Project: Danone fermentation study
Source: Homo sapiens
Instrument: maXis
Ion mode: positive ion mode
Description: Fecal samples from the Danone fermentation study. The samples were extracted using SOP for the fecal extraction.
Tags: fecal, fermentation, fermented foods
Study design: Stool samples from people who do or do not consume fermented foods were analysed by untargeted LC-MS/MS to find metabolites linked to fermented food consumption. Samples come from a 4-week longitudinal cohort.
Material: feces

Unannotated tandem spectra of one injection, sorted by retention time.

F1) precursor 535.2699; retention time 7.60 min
393.2033 (5), 405.2077 (4), 419.2254 (5), 420.2242 (3), 433.2009 (4), 434.2452 (6), 435.2542 (5), 436.2662 (3), 447.2202 (10), 448.2149 (5), 491.3045 (3), 493.3240 (5), 507.2802 (8), 508.2859 (3), 519.3972 (3), 532.3716 (4), 533.3519 (6), 535.2701 (100)

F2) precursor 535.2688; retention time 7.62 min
225.0419 (4), 282.2758 (6), 313.2412 (5), 405.2105 (8), 419.2251 (14), 433.2148 (4), 434.2530 (7), 435.2547 (7), 447.2093 (10), 448.2240 (4), 449.2341 (5), 461.2326 (5), 493.3166 (4), 507.2270 (4), 507.2765 (4), 533.3351 (6), 533.3773 (12), 535.2727 (100)

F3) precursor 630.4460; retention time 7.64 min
99.0797 (35), 117.0889 (100), 121.1015 (20), 157.1031 (22), 175.1322 (48), 177.1148 (25), 186.1226 (94), 215.1449 (38), 233.1729 (42), 255.1528 (24), 325.1985 (24), 331.2075 (25), 349.2607 (27), 389.2594 (20), 619.3943 (47), 619.9074 (23), 627.4545 (27), 628.4739 (22)

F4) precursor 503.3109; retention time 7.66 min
96.0922 (5), 97.1016 (6), 109.0986 (5), 155.1415 (6), 227.1252 (10), 243.0375 (6), 245.1315 (8), 249.1487 (5), 309.2779 (32), 310.2837 (12), 313.2710 (12), 373.1759 (20), 483.3414 (7), 500.3882 (6), 501.3125 (12), 501.3542 (13), 501.4031 (9), 503.3127 (100)

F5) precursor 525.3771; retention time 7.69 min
83.0475 (2), 89.0613 (2), 139.9804 (2), 145.0994 (2), 148.1199 (1), 151.0747 (3), 171.1274 (2), 177.0529 (2), 372.2520 (1), 381.1956 (2), 383.3723 (2), 504.4105 (2), 522.3900 (2), 522.5950 (18), 523.2673 (2), 523.3643 (29), 523.5980 (10), 525.3773 (100)

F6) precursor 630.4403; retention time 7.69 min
81.0308 (50), 99.0788 (28), 101.0691 (24), 101.0925 (19), 115.0732 (24), 117.0915 (97), 175.1323 (72), 186.1230 (100), 215.1447 (77), 233.1740 (59), 244.1674 (39), 291.2129 (29), 389.2524 (26), 447.2961 (20), 489.3573 (23), 621.4091 (20), 627.4600 (44), 628.4633 (22)

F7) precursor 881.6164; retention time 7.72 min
89.0577 (4), 133.0832 (3), 214.1470 (3), 227.1367 (3), 243.2091 (4), 277.2123 (3), 484.3964 (3), 533.3443 (4), 534.3759 (4), 551.3251 (5), 577.3843 (3), 863.5870 (11), 864.5873 (5), 877.6675 (8), 878.6572 (4), 879.5912 (4), 879.6488 (6), 881.6176 (100)

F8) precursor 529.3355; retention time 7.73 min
151.0730 (19), 195.0643 (25), 197.0769 (18), 205.0501 (10), 223.0605 (36), 227.0898 (8), 251.0531 (100), 252.0612 (17), 269.0660 (42), 283.1583 (16), 325.1258 (59), 353.1933 (17), 381.1908 (27), 382.1935 (9), 455.2639 (12), 526.3369 (9), 526.3874 (20), 527.3925 (15)

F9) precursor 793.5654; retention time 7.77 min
129.0225 (3), 175.1339 (6), 184.0713 (6), 239.1305 (3), 261.8089 (3), 277.2095 (3), 357.2585 (3), 367.1095 (4), 463.2470 (4), 483.3898 (3), 775.5380 (5), 789.6195 (5), 790.4858 (3), 790.5401 (3), 791.4348 (6), 791.4911 (4), 791.5738 (6), 793.5641 (100)

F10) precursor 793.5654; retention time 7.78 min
117.0913 (6), 171.0581 (6), 184.0701 (14), 339.2237 (8), 394.2999 (7), 399.2241 (6), 449.3210 (8), 453.3767 (6), 489.3515 (8), 775.5352 (15), 776.5365 (7), 789.4753 (7), 789.5212 (7), 789.6027 (9), 790.5584 (19), 790.6132 (9), 791.4945 (9), 793.5658 (100)

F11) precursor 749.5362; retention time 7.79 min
85.1014 (5), 147.1170 (6), 149.0609 (7), 309.0224 (4), 357.2802 (4), 365.1428 (4), 367.1101 (5), 393.1990 (5), 401.2936 (6), 445.3110 (6), 491.3022 (4), 731.4810 (4), 745.4988 (4), 746.5108 (4), 746.5524 (5), 747.4445 (6), 747.5001 (11), 749.5401 (100)

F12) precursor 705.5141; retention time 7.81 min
101.0732 (3), 154.0821 (5), 183.2084 (4), 184.0737 (18), 333.2509 (3), 365.1353 (23), 366.1415 (12), 401.2481 (3), 401.2841 (8), 407.0195 (5), 584.3210 (3), 642.4554 (3), 649.3240 (8), 687.4804 (7), 702.5111 (5), 702.5548 (6), 703.4594 (7), 705.5150 (100)

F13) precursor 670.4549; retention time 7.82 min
175.1332 (10), 186.1254 (6), 215.1448 (8), 233.1725 (4), 244.1707 (4), 313.1987 (3), 325.2009 (5), 331.2154 (4), 365.1319 (5), 503.3308 (3), 621.4258 (3), 659.4681 (5), 667.4412 (8), 667.5125 (11), 667.9832 (11), 668.4042 (5), 668.4905 (10), 670.4543 (100)

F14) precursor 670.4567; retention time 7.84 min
81.0292 (3), 117.0903 (10), 186.1249 (11), 206.1333 (4), 215.1453 (5), 244.1640 (10), 271.2630 (3), 273.1936 (3), 273.6963 (3), 302.2062 (3), 325.1989 (6), 365.1341 (12), 383.7183 (4), 659.9666 (3), 667.5104 (9), 667.9813 (12), 668.4939 (6), 670.4591 (100)

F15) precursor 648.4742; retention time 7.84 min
87.0416 (9), 99.0789 (10), 108.0847 (15), 115.0741 (18), 117.0898 (74), 118.0947 (12), 137.1067 (16), 175.1328 (43), 176.1118 (10), 204.1499 (18), 233.1746 (44), 291.2191 (13), 337.1065 (100), 338.1028 (17), 413.3934 (11), 483.3485 (9), 539.4550 (10), 645.4745 (11)

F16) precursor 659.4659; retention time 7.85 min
81.0296 (16), 99.0789 (12), 101.0709 (12), 117.0900 (100), 157.1026 (17), 175.1327 (41), 186.1214 (50), 215.1428 (36), 233.1751 (34), 244.1638 (31), 251.1823 (11), 273.1897 (32), 291.2156 (16), 302.2076 (16), 389.2631 (14), 447.2962 (14), 503.3185 (13), 659.4651 (14)

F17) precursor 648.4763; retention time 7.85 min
87.0427 (18), 99.0787 (31), 108.0846 (34), 117.0898 (100), 118.0909 (15), 161.1333 (14), 166.1249 (26), 175.1334 (73), 176.1381 (14), 195.1473 (14), 204.1528 (49), 233.1783 (41), 262.1938 (16), 279.2378 (18), 337.1020 (99), 338.1112 (23), 349.2572 (18), 645.4829 (20)

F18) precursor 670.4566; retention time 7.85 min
81.0314 (4), 101.0966 (4), 117.0884 (9), 118.0964 (3), 175.1288 (5), 215.1395 (5), 235.1586 (4), 244.1644 (6), 273.1855 (6), 365.1342 (4), 563.3743 (4), 621.4172 (4), 659.9734 (6), 667.5129 (8), 667.9756 (16), 668.4814 (6), 668.5165 (8), 670.4575 (100)

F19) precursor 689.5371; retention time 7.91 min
81.0294 (20), 85.1017 (22), 163.1531 (22), 199.1479 (20), 217.1850 (17), 225.1647 (17), 265.0703 (16), 279.2263 (51), 297.2385 (21), 309.2721 (20), 315.2567 (50), 316.2565 (40), 357.2778 (54), 358.2833 (21), 556.4055 (18), 686.4495 (23), 687.4322 (76), 687.4996 (100)

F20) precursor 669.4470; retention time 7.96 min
81.0277 (8), 115.0709 (12), 117.0909 (8), 169.0109 (9), 233.1785 (10), 243.1657 (14), 273.1910 (10), 468.2424 (8), 525.5085 (8), 666.3968 (9), 666.4418 (14), 666.4925 (8), 666.5235 (9), 666.9578 (13), 667.3515 (11), 667.4349 (13), 667.4913 (16), 669.4529 (100)

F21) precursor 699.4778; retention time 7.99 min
101.0983 (5), 117.0785 (7), 147.1110 (5), 175.1282 (8), 184.0722 (7), 186.1263 (7), 215.1452 (6), 244.1663 (11), 331.2304 (5), 350.1949 (5), 367.1678 (9), 459.3228 (7), 487.3508 (5), 540.4620 (6), 696.9997 (10), 697.4290 (6), 697.5090 (17), 699.4780 (100)

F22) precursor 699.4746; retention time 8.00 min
81.0294 (4), 117.0898 (22), 118.0869 (4), 124.9969 (3), 175.1322 (9), 186.1232 (11), 215.1370 (3), 244.1646 (4), 273.7036 (4), 276.2430 (3), 277.2168 (4), 279.2301 (4), 302.7050 (4), 688.9805 (4), 697.0012 (15), 697.4033 (4), 697.4968 (10), 699.4781 (100)

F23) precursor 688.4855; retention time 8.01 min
101.0954 (24), 115.0726 (18), 117.0901 (100), 157.0969 (20), 175.1319 (51), 186.1220 (92), 215.1437 (44), 233.1750 (43), 244.1627 (30), 270.7060 (16), 389.2510 (22), 448.2876 (18), 497.2722 (19), 563.3729 (27), 621.4056 (17), 679.4720 (17), 685.4789 (26), 686.5004 (22)

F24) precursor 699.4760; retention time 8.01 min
117.0917 (5), 186.1228 (5), 215.1446 (8), 244.1671 (3), 273.1822 (5), 312.3028 (3), 329.8840 (3), 348.1931 (3), 387.2403 (4), 389.2490 (3), 505.3272 (3), 621.4094 (5), 688.4666 (4), 696.4624 (3), 697.0021 (9), 697.0893 (3), 697.4954 (13), 699.4788 (100)

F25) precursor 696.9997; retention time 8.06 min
99.0797 (17), 115.0769 (26), 117.0910 (29), 175.1297 (23), 186.1253 (15), 215.1440 (67), 233.1764 (35), 273.1873 (36), 311.2988 (36), 313.1945 (18), 447.3050 (18), 531.4927 (18), 679.4639 (21), 688.9854 (19), 689.4829 (19), 694.4562 (18), 695.4578 (17), 696.9994 (100)

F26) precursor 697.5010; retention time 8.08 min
101.0949 (29), 117.0892 (58), 157.1243 (48), 175.1345 (25), 186.1270 (27), 215.1422 (64), 233.1733 (24), 244.1632 (46), 273.1846 (49), 293.1974 (21), 302.2124 (33), 311.2927 (31), 389.2717 (20), 505.3266 (30), 688.9841 (25), 694.5309 (23), 695.5218 (24), 697.5004 (100)

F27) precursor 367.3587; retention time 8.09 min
83.0835 (4), 85.0990 (4), 95.0856 (4), 111.1149 (7), 117.0933 (4), 206.2029 (4), 350.3623 (4), 365.0487 (3), 365.1351 (100)

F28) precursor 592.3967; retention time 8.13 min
150.0657 (10), 151.0746 (38), 152.0785 (5), 175.0737 (5), 191.1056 (18), 217.0853 (5), 277.2127 (4), 279.2321 (8), 405.3759 (5), 416.3651 (100), 417.3698 (33), 418.3731 (8), 483.3866 (5), 557.4506 (4), 575.4660 (5), 577.4897 (3), 589.4443 (3), 592.3926 (4)

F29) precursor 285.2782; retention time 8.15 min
85.0843 (8), 90.0649 (14), 97.1008 (8), 103.0708 (7), 149.1211 (8), 157.1217 (7), 159.0955 (8), 169.1083 (14), 173.1326 (8), 187.1494 (9), 191.1620 (12), 201.1895 (13), 207.1496 (8), 225.1146 (8), 229.2133 (11), 263.9054 (9), 268.2406 (13), 285.2810 (100)

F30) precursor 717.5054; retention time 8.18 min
81.0302 (26), 117.0892 (100), 175.1321 (74), 186.1223 (22), 215.1434 (64), 233.1752 (35), 244.1659 (37), 262.2025 (16), 273.1926 (32), 291.2179 (49), 311.0777 (18), 313.2013 (17), 389.2619 (28), 415.3026 (18), 679.4651 (37), 715.4815 (18), 715.5724 (22), 717.4983 (21)

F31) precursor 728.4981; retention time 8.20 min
81.0300 (4), 117.0884 (6), 175.1313 (7), 186.1248 (4), 215.1479 (4), 233.1704 (4), 244.1663 (4), 273.1879 (7), 302.2062 (5), 331.2094 (3), 412.2822 (5), 552.5004 (4), 570.5164 (5), 724.9641 (4), 725.4670 (5), 726.0239 (19), 726.5251 (14), 728.5003 (100)

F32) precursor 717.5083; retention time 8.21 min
101.0946 (13), 115.0764 (16), 117.0891 (100), 118.0963 (11), 157.1042 (14), 175.1324 (49), 186.1244 (45), 215.1439 (24), 233.1753 (22), 244.1658 (40), 273.1901 (24), 389.2536 (15), 447.2922 (21), 505.3377 (21), 563.3738 (19), 679.4666 (13), 715.4843 (11), 715.5268 (17)

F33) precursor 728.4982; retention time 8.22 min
81.0305 (3), 117.0903 (6), 175.1319 (5), 186.1237 (4), 215.1451 (5), 233.1714 (3), 244.1646 (7), 262.2512 (3), 280.2637 (4), 302.2077 (3), 389.2485 (4), 570.5078 (12), 679.4530 (3), 724.9702 (4), 725.4047 (3), 726.0233 (15), 726.5121 (8), 728.4979 (100)

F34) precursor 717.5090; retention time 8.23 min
87.0406 (26), 99.0804 (32), 101.0952 (20), 115.0733 (26), 117.0901 (100), 157.1181 (23), 175.1339 (70), 186.1235 (71), 215.1438 (76), 233.1745 (42), 244.1655 (30), 273.1911 (35), 291.2131 (23), 389.2531 (20), 447.2897 (20), 505.3362 (29), 563.3813 (26), 621.4152 (28)

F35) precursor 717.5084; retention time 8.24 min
99.0795 (33), 101.0947 (24), 115.0748 (20), 117.0889 (100), 175.1311 (37), 186.1261 (32), 215.1419 (52), 233.1712 (26), 244.1632 (29), 273.1856 (27), 291.2180 (16), 302.2091 (25), 389.2485 (27), 447.2916 (25), 505.3383 (28), 621.4190 (19), 679.4627 (17), 717.5189 (16)

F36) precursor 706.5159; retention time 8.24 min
87.0427 (47), 99.0790 (30), 101.0953 (24), 108.0858 (49), 115.0729 (30), 117.0882 (100), 137.1056 (35), 166.1255 (23), 175.1327 (83), 184.0721 (24), 204.1554 (65), 233.1746 (58), 262.1978 (19), 291.2181 (27), 349.2616 (18), 702.9543 (22), 703.5209 (30), 706.5082 (16)

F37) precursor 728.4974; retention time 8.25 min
117.0891 (5), 175.1310 (4), 186.1215 (4), 215.1446 (5), 233.1741 (3), 244.1641 (3), 273.1850 (5), 302.2095 (3), 505.3347 (3), 570.5072 (7), 717.5099 (3), 718.0073 (4), 724.9764 (3), 725.3885 (3), 725.5142 (4), 726.0220 (18), 726.5225 (13), 728.4998 (100)

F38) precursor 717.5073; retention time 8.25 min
81.0295 (22), 99.0786 (43), 115.0732 (25), 117.0899 (100), 175.1314 (57), 186.1230 (60), 215.1444 (47), 233.1749 (71), 244.1661 (85), 273.1855 (54), 302.2063 (37), 331.2096 (22), 389.2453 (38), 447.2902 (47), 505.3326 (58), 621.4150 (23), 679.4614 (30), 717.5046 (29)

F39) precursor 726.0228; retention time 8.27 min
117.0877 (24), 175.1313 (15), 244.1617 (9), 273.1815 (13), 302.2108 (10), 333.0404 (9), 389.2484 (9), 433.2486 (8), 447.2949 (9), 505.3250 (8), 563.3842 (11), 667.3325 (12), 723.3910 (100), 723.5417 (10), 724.3475 (11), 724.3970 (31), 724.4756 (36), 726.0225 (29)

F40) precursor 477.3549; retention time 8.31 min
81.0691 (2), 99.0775 (1), 117.0894 (2), 135.0769 (1), 137.1324 (2), 149.1278 (2), 180.1119 (3), 219.1434 (1), 249.1898 (1), 284.2963 (2), 334.2492 (2), 363.1703 (2), 414.0083 (2), 440.3527 (2), 474.3586 (2), 475.3231 (2), 475.3729 (3), 477.3548 (100)

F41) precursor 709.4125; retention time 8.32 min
117.0922 (3), 175.1324 (2), 337.1075 (4), 355.2570 (2), 356.2617 (2), 365.1335 (2), 373.2757 (2), 523.2136 (2), 577.2682 (2), 579.2736 (3), 607.3516 (2), 651.3259 (2), 653.3517 (4), 654.3525 (2), 706.4565 (2), 707.3964 (30), 707.4709 (2), 709.4124 (100)

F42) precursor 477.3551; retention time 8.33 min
93.0690 (2), 109.0972 (3), 127.1122 (2), 143.0836 (3), 147.1087 (2), 193.1236 (3), 231.1341 (2), 249.0609 (3), 338.1090 (2), 363.1983 (2), 418.2482 (2), 426.3894 (2), 439.2329 (2), 443.3899 (3), 474.3338 (4), 475.3231 (5), 475.3762 (5), 477.3531 (100)

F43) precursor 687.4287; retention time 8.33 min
135.0420 (10), 177.0179 (20), 179.0334 (30), 221.0090 (10), 223.0254 (23), 225.0381 (29), 249.0022 (9), 251.0176 (20), 279.0132 (10), 295.0079 (10), 297.0225 (100), 298.0261 (9), 315.0345 (46), 371.0978 (22), 427.1638 (30), 483.2196 (26), 557.2936 (11), 613.3589 (15)

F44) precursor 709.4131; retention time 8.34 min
117.0895 (2), 355.2612 (1), 365.1395 (1), 505.2682 (2), 551.2762 (1), 577.2586 (1), 579.2799 (3), 607.3564 (1), 651.3283 (2), 652.3376 (1), 653.3564 (6), 654.3484 (3), 706.4756 (2), 707.3965 (35), 709.4120 (100)

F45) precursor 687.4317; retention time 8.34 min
177.0159 (22), 179.0311 (41), 207.0281 (22), 223.0257 (17), 225.0400 (30), 251.0191 (18), 269.0306 (18), 297.0233 (100), 298.0240 (17), 315.0341 (48), 371.0940 (16), 425.1361 (15), 427.1612 (66), 428.1607 (15), 483.2217 (33), 484.2236 (15), 613.3580 (40), 684.5030 (13)

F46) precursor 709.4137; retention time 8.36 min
118.0897 (3), 200.1222 (3), 233.1765 (2), 279.2286 (2), 315.0304 (2), 365.1394 (6), 389.2144 (3), 521.2002 (2), 577.2609 (2), 579.2788 (5), 651.3344 (3), 653.3475 (7), 706.4090 (2), 706.4621 (3), 707.2693 (4), 707.3969 (56), 707.4996 (7), 709.4141 (100)

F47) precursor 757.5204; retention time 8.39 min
117.0895 (6), 175.1335 (3), 184.0724 (9), 186.1250 (2), 233.1738 (2), 244.1644 (3), 273.1877 (2), 331.2107 (2), 365.1340 (3), 389.2480 (3), 447.2906 (5), 505.3287 (2), 563.3719 (4), 679.4595 (3), 747.0422 (2), 755.0425 (14), 755.5424 (12), 757.5208 (100)

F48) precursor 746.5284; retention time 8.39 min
81.0295 (30), 99.0791 (24), 115.0742 (19), 117.0892 (100), 157.1022 (20), 157.1236 (19), 175.1322 (73), 186.1245 (44), 215.1454 (53), 233.1743 (39), 244.1635 (34), 273.1851 (18), 291.2173 (18), 331.2172 (20), 389.2603 (25), 447.2962 (39), 505.3326 (32), 621.4160 (27)

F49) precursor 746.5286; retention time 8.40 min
99.0778 (32), 101.0944 (21), 115.0726 (25), 117.0895 (100), 175.1322 (79), 186.1237 (54), 215.1421 (43), 233.1731 (42), 244.1654 (62), 273.1876 (46), 302.2121 (22), 389.2523 (28), 447.2935 (31), 505.3300 (34), 563.3776 (42), 621.4215 (21), 679.4626 (19), 737.5042 (18)

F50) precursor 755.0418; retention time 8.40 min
117.0907 (41), 175.1308 (39), 184.0733 (17), 186.1265 (14), 233.1721 (13), 244.1684 (25), 273.1859 (32), 302.2072 (19), 389.2592 (20), 447.2937 (26), 505.3317 (22), 563.3714 (29), 621.4204 (14), 679.4597 (17), 737.5011 (18), 752.4254 (14), 752.5633 (28), 755.0416 (100)

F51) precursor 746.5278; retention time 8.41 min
81.0298 (25), 101.0941 (44), 115.0747 (24), 117.0892 (100), 157.1026 (27), 157.1190 (21), 175.1309 (58), 186.1233 (73), 215.1460 (46), 233.1756 (46), 244.1670 (64), 273.1859 (69), 389.2506 (45), 447.2944 (35), 505.3387 (43), 563.3790 (30), 621.4068 (21), 679.4608 (24)

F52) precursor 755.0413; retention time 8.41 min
117.0894 (41), 175.1329 (24), 215.1423 (14), 233.1730 (16), 244.1672 (21), 273.1845 (21), 302.2120 (22), 389.2585 (17), 447.2933 (30), 505.3339 (22), 563.3826 (14), 621.4243 (24), 679.4634 (13), 737.4993 (13), 747.0309 (15), 752.5523 (15), 753.0641 (14), 755.0434 (100)

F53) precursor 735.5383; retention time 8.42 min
99.0802 (36), 101.0933 (19), 108.0847 (57), 115.0731 (18), 117.0896 (87), 137.1037 (31), 157.1230 (23), 166.1272 (21), 175.1332 (89), 176.1362 (17), 204.1526 (22), 233.1744 (78), 262.1974 (41), 291.2172 (30), 349.2576 (19), 570.4710 (100), 571.4757 (44), 733.5436 (68)

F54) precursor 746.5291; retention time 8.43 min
99.0771 (31), 101.0953 (43), 117.0897 (100), 175.1322 (75), 186.1241 (75), 215.1458 (48), 233.1756 (66), 243.1568 (22), 244.1672 (82), 273.1912 (52), 291.2160 (27), 302.2085 (41), 389.2493 (67), 447.2927 (51), 505.3358 (52), 563.3825 (28), 621.4202 (38), 679.4568 (24)

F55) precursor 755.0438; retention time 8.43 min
99.0784 (18), 117.0900 (70), 175.1314 (36), 186.1229 (17), 215.1460 (17), 244.1668 (23), 273.1873 (19), 302.2090 (23), 389.2503 (26), 447.2979 (23), 505.3349 (39), 563.3796 (40), 621.4218 (21), 679.4519 (20), 746.5196 (23), 747.0314 (17), 752.5665 (16), 755.0410 (100)

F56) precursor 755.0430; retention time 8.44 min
117.0895 (38), 175.1329 (25), 215.1458 (20), 233.1749 (19), 244.1650 (20), 302.2047 (15), 331.2208 (17), 371.2333 (11), 389.2559 (22), 447.2926 (23), 505.3409 (19), 563.3824 (20), 621.4134 (21), 737.4944 (15), 746.5243 (20), 747.0320 (31), 752.5583 (19), 755.0430 (100)

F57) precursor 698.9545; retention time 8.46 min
81.0290 (7), 87.0417 (45), 101.0543 (5), 117.0900 (5), 175.1239 (6), 200.1233 (10), 203.1276 (10), 229.1491 (6), 256.1642 (5), 287.6889 (6), 658.4772 (5), 695.5044 (10), 695.9725 (36), 696.4747 (38), 696.6534 (6), 696.9103 (6), 696.9808 (24), 698.9532 (100)

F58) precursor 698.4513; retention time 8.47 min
87.0423 (34), 117.0902 (8), 200.1244 (5), 203.1271 (6), 258.1599 (11), 287.1874 (6), 416.3297 (5), 487.3261 (4), 540.4750 (6), 675.4495 (9), 675.9340 (7), 679.4536 (6), 695.5128 (14), 695.9698 (25), 696.4025 (7), 696.4808 (18), 696.5404 (5), 698.4526 (100)

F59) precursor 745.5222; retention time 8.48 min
81.0297 (32), 99.0784 (40), 115.0745 (42), 117.0891 (100), 175.1324 (40), 185.1159 (46), 186.1227 (47), 215.1454 (62), 233.1748 (51), 244.1659 (31), 273.1863 (62), 302.2054 (39), 331.2287 (34), 563.3757 (29), 584.4896 (36), 679.4642 (41), 737.4988 (32), 742.9989 (36)

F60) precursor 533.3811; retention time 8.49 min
118.9996 (1), 167.1122 (1), 175.1099 (2), 203.1826 (2), 209.1254 (1), 259.1638 (1), 277.2204 (2), 282.2788 (3), 411.3310 (1), 432.3380 (2), 475.2887 (1), 495.4023 (1), 530.3365 (2), 530.5034 (2), 530.8346 (2), 531.3814 (6), 531.4784 (2), 533.3796 (100)
